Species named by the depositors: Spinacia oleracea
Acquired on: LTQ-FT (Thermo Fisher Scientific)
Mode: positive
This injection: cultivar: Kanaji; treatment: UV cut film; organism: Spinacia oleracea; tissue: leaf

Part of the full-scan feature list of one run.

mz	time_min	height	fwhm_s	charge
969.429	21.80	5.2e5	8	2
969.179	21.80	5.1e5	8	2
968.929	21.80	2.0e5	8	-
983.942	21.80	5.0e4	8	-
983.692	21.80	4.4e4	8	2
1292.240	21.80	3.4e4	8	-
837.248	21.83	1.6e5	8	1
1136.974	21.83	2.8e4	7	2
671.183	21.86	1.5e6	7	1
958.679	21.86	3.5e5	9	2
958.429	21.86	3.0e5	7	2
335.591	21.86	3.8e4	7	-
958.177	21.89	1.3e5	9	-
295.093	21.89	6.1e4	9	-
1120.737	21.89	5.0e4	8	1
649.235	21.93	1.3e6	8	1
666.262	21.93	2.6e5	8	1
235.181	21.93	1.2e5	47	1
1297.466	21.93	8.6e4	8	1
473.203	21.93	7.5e4	8	1
943.323	21.93	3.8e4	8	-
936.916	21.96	1.3e5	8	2
936.666	21.96	9.0e4	8	2
691.011	21.96	3.0e4	13	-
614.236	21.96	2.9e4	11	-
1234.555	21.99	3.4e4	6	-
926.128	21.99	2.8e4	6	2
926.416	22.02	4.3e5	8	2
926.167	22.02	3.4e5	8	2
925.916	22.02	1.7e5	10	-
1235.221	22.02	2.8e4	10	-
235.181	22.05	1.2e5	22	-
1118.727	22.05	4.4e4	205	1
949.262	22.08	1.8e5	8	1
1215.402	22.15	6.9e4	10	1
979.274	22.19	2.5e5	8	1
681.261	22.19	1.0e5	8	1
519.208	22.19	4.0e4	8	-
698.288	22.19	3.4e4	8	-
481.317	22.22	2.4e5	8	1
445.296	22.22	9.5e4	8	1
463.306	22.22	6.2e4	8	1
949.261	22.33	4.4e5	8	1
841.353	22.36	6.5e4	8	1
801.210	22.36	2.7e4	8	1
757.184	22.42	2.8e4	8	-
979.270	22.53	2.6e6	8	1
489.635	22.53	1.4e5	8	2
996.302	22.53	5.5e4	8	1
326.434	22.53	2.8e4	8	-
1281.580	22.60	4.1e4	8	1
841.352	22.63	4.1e5	10	1
1105.509	22.69	2.8e4	7	1
252.087	22.75	4.0e4	9	-
609.219	22.75	3.0e4	9	-
455.192	22.78	9.0e4	9	1
615.216	22.78	3.8e4	7	1
490.229	22.81	5.2e4	9	1
457.207	22.84	1.7e5	9	1
492.245	22.88	5.2e4	9	1
425.093	22.94	3.5e4	10	-
650.267	22.97	3.0e4	12	1
833.216	23.00	7.7e4	10	1
633.240	23.03	7.0e4	12	1
649.235	23.03	3.1e4	8	1
519.208	23.10	2.8e4	8	1
235.181	23.13	1.2e5	71	1
839.337	23.13	8.8e4	10	1
540.948	23.13	2.8e4	78	-
589.193	23.23	3.7e5	8	1
624.230	23.23	3.2e4	8	1
1281.578	23.27	5.2e5	9	1
695.365	23.27	5.9e4	11	1
827.409	23.27	5.5e4	9	1
1298.606	23.27	4.2e4	11	1
1135.521	23.27	3.5e4	9	1
1299.585	23.27	3.1e4	9	1
1119.526	23.27	3.1e4	9	1
519.333	23.27	3.1e4	13	1
1283.084	23.27	3.0e4	9	-
1216.061	23.27	2.7e4	7	-
1149.536	23.30	1.3e5	9	1
979.274	23.30	5.7e4	9	1
665.283	23.30	5.2e4	9	1
1083.358	23.30	3.6e4	11	1
467.159	23.34	8.0e4	9	1
591.209	23.38	6.9e4	8	1
626.246	23.41	2.6e4	14	1
609.219	23.44	1.2e5	10	1
841.353	23.47	2.8e4	8	1
839.372	23.50	5.3e4	13	1
827.408	23.63	8.2e4	8	1
1119.526	23.63	6.9e4	8	1
973.468	23.63	3.0e4	8	1
431.192	23.66	2.3e5	8	1
861.377	23.66	6.6e4	8	1
448.219	23.66	5.9e4	8	1
721.283	23.70	3.3e4	5	-
473.202	23.72	1.1e5	7	1
490.229	23.72	3.8e4	9	1
